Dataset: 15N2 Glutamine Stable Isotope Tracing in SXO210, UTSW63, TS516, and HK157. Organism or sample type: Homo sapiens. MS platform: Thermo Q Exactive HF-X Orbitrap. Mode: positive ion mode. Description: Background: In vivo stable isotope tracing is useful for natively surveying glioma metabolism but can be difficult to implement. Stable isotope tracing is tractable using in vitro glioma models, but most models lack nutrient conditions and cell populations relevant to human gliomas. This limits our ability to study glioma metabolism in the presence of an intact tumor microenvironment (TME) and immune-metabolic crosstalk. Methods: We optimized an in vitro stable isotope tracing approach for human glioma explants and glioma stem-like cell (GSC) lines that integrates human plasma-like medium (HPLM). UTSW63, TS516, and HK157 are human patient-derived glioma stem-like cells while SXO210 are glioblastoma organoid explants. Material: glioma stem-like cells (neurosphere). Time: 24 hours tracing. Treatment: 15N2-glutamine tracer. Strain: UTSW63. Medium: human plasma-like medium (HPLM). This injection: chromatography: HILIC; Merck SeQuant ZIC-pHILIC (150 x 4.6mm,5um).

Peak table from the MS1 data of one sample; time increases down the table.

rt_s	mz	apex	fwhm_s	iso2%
329	87.044	2.3e4	8	-
330	101.107	7.9e4	9	-
330	134.026	4.8e4	8	-
330	445.083	4.5e4	8	-
330	335.027	2.4e4	18	-
330	230.916	2.2e4	52	-
332	125.107	1.3e5	28	-
332	213.122	6.8e4	28	-
332	131.049	3.9e4	8	-
332	126.055	2.4e4	16	-
332	266.015	2.4e4	7	-
333	210.049	1.9e5	11	-
333	226.023	1.2e5	11	-
333	107.049	4.6e4	7	-
333	241.997	4.2e4	7	-
333	149.059	4.0e4	20	-
333	89.107	2.3e4	23	-
334	132.101	2.2e5	4	-
334	118.065	9.1e4	6	-
334	322.077	2.9e4	28	-
334	128.070	2.7e4	12	-
334	190.071	2.6e4	14	-
334	388.802	2.6e4	19	-
335	106.086	8.4e4	13	-
335	170.133	7.8e4	26	-
335	322.909	3.9e4	5	-
335	252.048	2.7e4	19	-
336	282.896	2.7e4	9	-
336	432.084	2.2e4	20	-
337	162.899	1.4e5	34	-
337	262.110	4.9e4	29	-
337	262.200	3.0e4	9	-
337	136.112	2.8e4	8	-
337	356.855	2.6e4	27	-
337	146.018	2.3e4	5	-
339	118.109	2.6e5	5	-
339	184.919	1.2e5	33	-
339	136.021	1.1e5	196	-
339	171.125	8.3e4	8	-
339	222.083	6.1e4	12	-
339	465.142	5.7e4	15	-
339	291.068	5.3e4	12	-
339	300.859	4.7e4	15	-
339	213.159	4.4e4	17	-
339	456.124	3.5e4	6	-
339	179.907	2.7e4	20	-
340	143.117	2.3e5	16	-
340	307.043	7.5e4	9	-
340	226.104	7.1e4	7	-
340	290.883	6.8e4	18	-
340	139.111	4.9e4	16	-
340	144.101	4.8e4	10	-
340	260.905	4.5e4	13	-
340	285.870	3.6e4	25	-
340	77.578	3.6e4	12	-
340	372.828	3.5e4	23	-
340	77.623	3.3e4	9	-
340	341.016	3.1e4	14	-
340	160.096	2.3e4	25	-
341	176.065	1.6e5	7	-
341	200.893	1.3e5	21	-
341	137.045	1.1e5	8	-
341	177.134	1.1e5	8	-
341	146.925	1.0e5	28	-
341	224.840	9.9e4	8	-
341	192.039	8.2e4	7	-
341	119.083	7.7e4	7	-
341	187.126	6.7e4	9	-
341	102.034	6.4e4	6	-
341	237.115	5.0e4	12	-
341	81.988	4.4e4	14	-
341	208.084	3.9e4	16	-
341	123.040	3.2e4	13	-
341	216.867	3.2e4	18	-
341	128.143	3.1e4	15	-
342	115.123	2.7e5	13	-
342	224.838	1.3e5	12	-
342	278.954	7.7e4	12	-
342	169.133	5.7e4	19	-
342	80.954	4.0e4	26	-
342	252.048	3.9e4	13	-
343	264.081	2.0e5	6	-
343	266.864	1.3e5	29	-
343	250.891	1.3e5	26	-
343	170.170	8.0e4	23	-
343	348.867	5.0e4	3	-
343	300.861	3.9e4	12	-
343	228.006	3.7e4	20	-
343	365.032	2.7e4	7	-
343	230.247	2.6e4	19	-
344	280.054	1.2e5	7	-
344	170.133	1.0e5	17	-
344	258.072	8.6e4	6	-
344	202.107	7.5e4	7	-
344	234.917	5.6e4	19	-
344	266.922	4.2e4	19	-
344	388.802	3.5e4	7	-
344	123.079	3.4e4	12	-
344	251.053	3.2e4	16	-
344	178.122	2.6e4	6	-
344	212.032	2.2e4	26	-
345	170.088	6.5e4	27	-
345	282.838	6.2e4	14	-
345	170.134	4.0e4	12	-
345	212.117	3.1e4	7	-
345	268.863	2.5e4	8	-
347	176.875	1.7e5	43	-
347	117.102	1.3e5	14	-
347	192.110	6.5e4	16	-
347	322.831	4.0e4	26	-
347	245.094	3.7e4	8	-
347	85.039	2.5e4	29	-
348	157.108	1.3e5	46	-
348	170.131	9.7e4	21	-
348	168.945	6.9e4	32	-
348	169.037	5.4e4	43	-
348	96.927	4.4e4	36	-
349	306.857	6.0e4	14	-
349	227.970	3.0e4	5	-
349	302.970	2.6e4	12	-
351	164.091	4.8e4	9	-
351	211.995	4.4e4	5	-
351	109.101	2.6e4	11	-
351	159.112	2.6e4	28	-
351	311.907	2.3e4	16	-
353	351.842	3.7e4	11	-
353	278.195	3.7e4	7	-
353	335.868	3.1e4	20	-
353	327.881	2.4e4	15	-
354	314.881	3.7e4	12	-
354	187.057	3.1e4	5	-
354	347.954	2.4e4	12	-
354	367.816	2.2e4	6	-
354	436.819	2.1e4	11	-
354	146.081	2.1e4	20	-
355	523.004	6.0e4	19	-
355	205.943	4.6e4	23	-
355	179.907	3.1e4	21	-
355	287.243	3.0e4	29	-
355	354.874	2.8e4	11	-
355	147.959	2.7e4	15	-
355	305.890	2.6e4	13	-
355	346.829	2.4e4	9	-
355	281.929	2.3e4	11	-
356	149.023	2.7e5	57	-
356	199.038	2.0e5	28	-
356	248.148	1.2e5	8	-
356	141.912	6.5e4	9	-
356	184.002	6.2e4	9	-
356	319.053	5.0e4	9	-
356	335.027	4.5e4	11	-
356	232.936	3.4e4	9	-
356	290.920	2.8e4	12	-
356	365.835	2.7e4	7	-
356	399.859	2.7e4	9	-
356	265.955	2.5e4	16	-
356	190.107	2.5e4	48	-
357	293.894	2.5e5	6	-
357	309.868	1.9e5	7	-
357	224.891	1.3e5	7	-
357	378.872	1.1e5	6	-
357	394.845	9.7e4	7	-
357	277.921	8.9e4	7	-
357	479.823	6.8e4	6	-
357	495.797	6.1e4	6	-
357	168.025	5.3e4	9	-
357	362.898	5.1e4	6	-
357	420.004	4.0e4	8	-
357	225.029	3.8e4	11	-
357	404.030	3.7e4	7	-
357	330.855	3.6e4	11	-
357	148.993	3.6e4	7	-
357	367.827	3.2e4	7	-
357	125.938	3.1e4	13	-
357	350.929	2.5e4	8	-
357	186.035	2.5e4	5	-
357	282.849	2.5e4	11	-
357	107.085	2.4e4	15	-
357	115.094	2.3e4	33	-
357	331.980	2.2e4	11	-
357	431.806	2.1e4	7	-
358	208.918	2.1e5	8	-
358	192.944	1.2e5	8	-
358	410.819	7.6e4	6	-
358	325.842	7.1e4	8	-
358	248.910	6.7e4	11	-
358	240.865	4.3e4	9	-
358	209.051	4.0e4	8	-
358	349.861	4.0e4	7	-
358	266.876	3.8e4	8	-
358	526.998	2.8e4	14	-
358	190.071	2.7e4	15	-
358	434.838	2.6e4	6	-
358	412.819	2.4e4	21	-
358	111.039	2.2e4	13	-
358	163.053	2.2e4	11	-
358	396.844	2.2e4	6	-
360	264.884	4.8e4	11	-
360	521.007	3.6e4	18	-
360	370.847	3.3e4	12	-
